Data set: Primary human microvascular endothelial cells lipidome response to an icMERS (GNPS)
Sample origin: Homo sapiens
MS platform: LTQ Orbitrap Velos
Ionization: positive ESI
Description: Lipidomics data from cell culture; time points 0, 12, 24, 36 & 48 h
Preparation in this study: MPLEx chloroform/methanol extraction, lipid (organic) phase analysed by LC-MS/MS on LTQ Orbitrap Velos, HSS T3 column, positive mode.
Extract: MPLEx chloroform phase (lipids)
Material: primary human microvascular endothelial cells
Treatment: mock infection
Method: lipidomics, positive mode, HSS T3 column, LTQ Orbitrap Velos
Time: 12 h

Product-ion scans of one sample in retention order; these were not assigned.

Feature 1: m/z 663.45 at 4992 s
{"peaks": [[607.3726, 100], [551.3430, 13], [646.7666, 10]]}

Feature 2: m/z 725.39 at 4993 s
{"peaks": [[351.4106, 100], [708.2068, 87], [608.7491, 74], [666.5980, 37], [333.2427, 23], [627.6237, 21], [364.3139, 19], [340.0749, 17], [365.3274, 14], [708.8859, 8]]}

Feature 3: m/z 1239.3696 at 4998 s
{"peaks": [[1222.3461, 100], [1230.6600, 24], [1221.4843, 19], [1197.5342, 14], [1125.9236, 11], [427.3453, 11], [1204.4077, 11], [610.4202, 10], [1155.9313, 9], [953.8730, 9]]}

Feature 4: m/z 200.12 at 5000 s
{"peaks": [[183.1572, 100], [159.0231, 19], [140.1393, 16], [142.1727, 15], [100.0922, 8], [139.1125, 4], [159.9947, 4]]}

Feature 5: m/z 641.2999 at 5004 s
{"peaks": [[624.1968, 100], [267.2816, 42], [340.0452, 14], [524.6794, 8], [622.7086, 4], [583.3758, 4]]}

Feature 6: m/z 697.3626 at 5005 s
{"peaks": [[323.2641, 100], [680.3652, 90], [679.7448, 31], [340.0667, 24], [580.6071, 18], [552.8458, 12], [678.6977, 11], [599.6500, 6], [641.7358, 5], [661.7949, 5]]}

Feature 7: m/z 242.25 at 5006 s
{"peaks": [[181.9767, 100], [184.2226, 98], [183.1338, 61], [101.0762, 61], [224.1998, 36], [196.0972, 34], [200.1436, 24], [225.1909, 16], [214.2120, 13], [197.2538, 10]]}

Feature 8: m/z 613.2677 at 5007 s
{"peaks": [[596.1836, 100], [239.2612, 35], [340.0247, 32], [594.6616, 12], [264.3123, 12], [555.3006, 8], [358.0277, 8], [357.2173, 7], [356.0434, 6], [528.3804, 4]]}

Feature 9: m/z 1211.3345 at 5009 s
{"peaks": [[1193.3286, 100], [1194.3798, 93], [1176.6270, 21], [1150.9937, 21], [604.5168, 16], [1002.9012, 15], [738.2772, 13], [571.3536, 12], [879.6478, 12], [566.1296, 11]]}

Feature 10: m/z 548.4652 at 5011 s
{"peaks": [[530.5876, 100], [531.4732, 86], [490.3986, 55], [436.3795, 19], [540.7740, 18], [489.6764, 17], [264.3028, 17], [450.9244, 16], [282.2706, 16], [460.3297, 15]]}

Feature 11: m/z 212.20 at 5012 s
{"peaks": [[141.0734, 100], [123.1619, 76], [194.1679, 70], [195.2162, 55], [58.0809, 43], [150.1181, 17], [137.1326, 12], [183.1613, 11], [155.8513, 10], [168.1349, 8]]}

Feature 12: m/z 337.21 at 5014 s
{"peaks": [[319.2674, 100], [301.3209, 61], [123.1652, 45], [161.1830, 43], [320.2991, 41], [193.1989, 34], [191.0870, 34], [237.2320, 32], [281.2709, 32], [268.2492, 31]]}
